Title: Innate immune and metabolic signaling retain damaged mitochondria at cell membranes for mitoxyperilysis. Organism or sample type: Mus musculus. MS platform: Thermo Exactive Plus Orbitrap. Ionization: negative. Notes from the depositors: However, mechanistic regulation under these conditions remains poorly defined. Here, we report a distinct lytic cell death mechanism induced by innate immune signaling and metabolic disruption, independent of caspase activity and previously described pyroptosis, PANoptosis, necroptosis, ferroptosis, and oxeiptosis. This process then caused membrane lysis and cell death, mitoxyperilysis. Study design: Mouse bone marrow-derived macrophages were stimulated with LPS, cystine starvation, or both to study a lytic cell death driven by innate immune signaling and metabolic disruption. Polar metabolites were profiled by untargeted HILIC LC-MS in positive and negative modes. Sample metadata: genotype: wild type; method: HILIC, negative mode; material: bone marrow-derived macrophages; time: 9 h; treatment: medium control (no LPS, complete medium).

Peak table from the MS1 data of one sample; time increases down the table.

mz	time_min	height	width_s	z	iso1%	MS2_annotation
298.9429	2.15	7.8e6	10	1	3
135.9710	2.19	1.5e6	58	1	1
188.9864	2.23	2.4e6	15	1	6	C6H5O5S-
187.0071	2.27	2.2e7	12	1	7
172.9914	2.27	9.9e6	12	1	6	C6H6O4S [M-H]-
293.1791	2.27	2.5e6	10	1	13
265.1477	2.31	6.4e6	10	1	12
168.9895	2.31	6.1e6	12	1	2
353.0490	2.31	4.7e6	15	1	18
116.9286	2.31	2.5e6	104	-	-
212.9793	2.31	1.5e6	10	-	-
465.3043	2.35	6.2e6	10	1	30
371.0596	2.35	2.1e6	12	1	17	C19H15O6S-
213.9639	2.40	1.4e7	12	1	7	C7H4NO3S2-
375.0213	2.40	2.4e6	10	1	16
126.9051	2.44	2.4e6	22	-	-
273.1270	2.44	1.6e6	27	2	19
200.9995	2.44	1.6e6	12	1	4
165.0228	2.48	1.2e7	15	1	5	C5H9O4S-
277.0175	2.56	6.4e6	20	1	14	C13H9O5S-
325.1843	2.60	4.3e6	12	1	18
339.2000	2.60	1.6e6	15	1	17
311.1686	2.64	4.5e6	12	1	18
297.1530	2.68	2.1e6	20	1	15
112.9857	2.73	5.4e6	20	1	2
68.9953	2.73	1.7e6	20	1	1
307.0975	3.18	1.4e8	17	1	21	C19H15O4-
353.0490	3.18	2.4e6	12	1	16
110.9757	3.22	1.3e7	32	1	1
250.1447	3.39	6.0e6	7	1	14
233.1546	3.76	1.9e6	7	1	14
205.1598	3.84	4.0e6	10	1	15
61.9878	4.42	1.2e8	39	1	0
165.0557	4.42	5.1e6	10	1	7
207.0121	4.50	1.6e6	10	1	8	C10H7O3S-
171.0122	4.58	3.0e6	10	1	6
371.0597	4.62	1.1e7	10	1	21
283.2642	4.74	1.2e7	20	1	20
388.2528	4.74	3.9e6	12	1	21
390.2684	4.74	2.2e6	10	1	21
362.2371	4.83	2.2e6	12	1	16
255.2329	4.91	2.9e7	20	1	17
197.0027	4.95	1.2e7	15	1	8	C7H5N2O3S-
353.0491	5.20	8.4e8	7	1	21
80.9166	5.20	3.1e8	7	-	-
78.9186	5.20	3.1e8	7	-	-
129.0558	5.20	2.6e8	7	-	-
277.0176	5.20	5.2e7	7	1	12
157.1235	5.20	3.7e7	9	1	7
115.0401	5.20	2.5e7	7	-	-
277.1444	5.20	2.3e7	7	-	-
171.1392	5.20	1.6e7	9	1	10
185.1183	5.20	7.8e6	7	-	-
115.0765	5.20	7.7e6	7	-	-
253.1444	5.20	6.6e6	7	-	-
143.1078	5.20	5.8e6	7	1	9
209.1547	5.20	4.1e6	7	-	-
293.1757	5.20	2.7e6	7	-	-
101.0608	5.20	2.0e6	7	-	-
510.2915	5.24	8.8e7	12	-	-
149.0609	5.24	6.8e7	9	-	-
165.0558	5.24	4.4e7	9	-	-
121.0296	5.24	3.8e7	9	-	-
747.5203	5.24	2.2e7	9	-	-
511.3037	5.24	2.1e7	7	1	24
773.5375	5.24	2.1e7	9	1	49
94.9808	5.24	1.9e7	7	-	-
193.0523	5.24	1.2e7	14	-	-
87.0086	5.24	8.9e6	9	-	-
745.5047	5.24	8.4e6	7	1	43
248.0799	5.24	7.0e6	9	-	-
484.2761	5.24	6.6e6	9	1	14
482.2605	5.24	6.5e6	9	-	-
126.0020	5.24	6.3e6	7	-	-
145.0871	5.24	4.9e6	7	-	-
719.4893	5.24	4.9e6	9	-	-
495.2725	5.24	4.8e6	7	-	-
508.2759	5.24	4.7e6	12	-	-
271.2278	5.24	4.1e6	9	-	-
171.1028	5.24	3.9e6	9	-	-
159.1028	5.24	3.8e6	9	-	-
216.9812	5.24	3.7e6	9	1	6
201.1132	5.24	3.6e6	9	-	-
73.0291	5.24	3.6e6	7	-	-
463.2647	5.24	3.2e6	7	2	41
536.3069	5.24	2.8e6	7	-	-
173.1184	5.24	2.7e6	9	-	-
771.5219	5.24	2.3e6	7	1	47
299.2593	5.24	2.3e6	9	-	-
157.0871	5.24	2.2e6	12	-	-
455.2415	5.24	2.0e6	12	1	16
819.5213	5.24	2.0e6	7	1	45
267.0906	5.24	1.9e6	9	-	-
187.0977	5.24	1.8e6	9	-	-
179.0714	5.24	1.8e6	7	-	-
241.9961	5.24	1.7e6	7	-	-
185.0820	5.24	1.7e6	9	-	-
297.2436	5.24	1.6e6	9	1	8
371.0596	5.24	1.6e6	11	-	-
159.0663	5.24	1.6e6	14	-	-
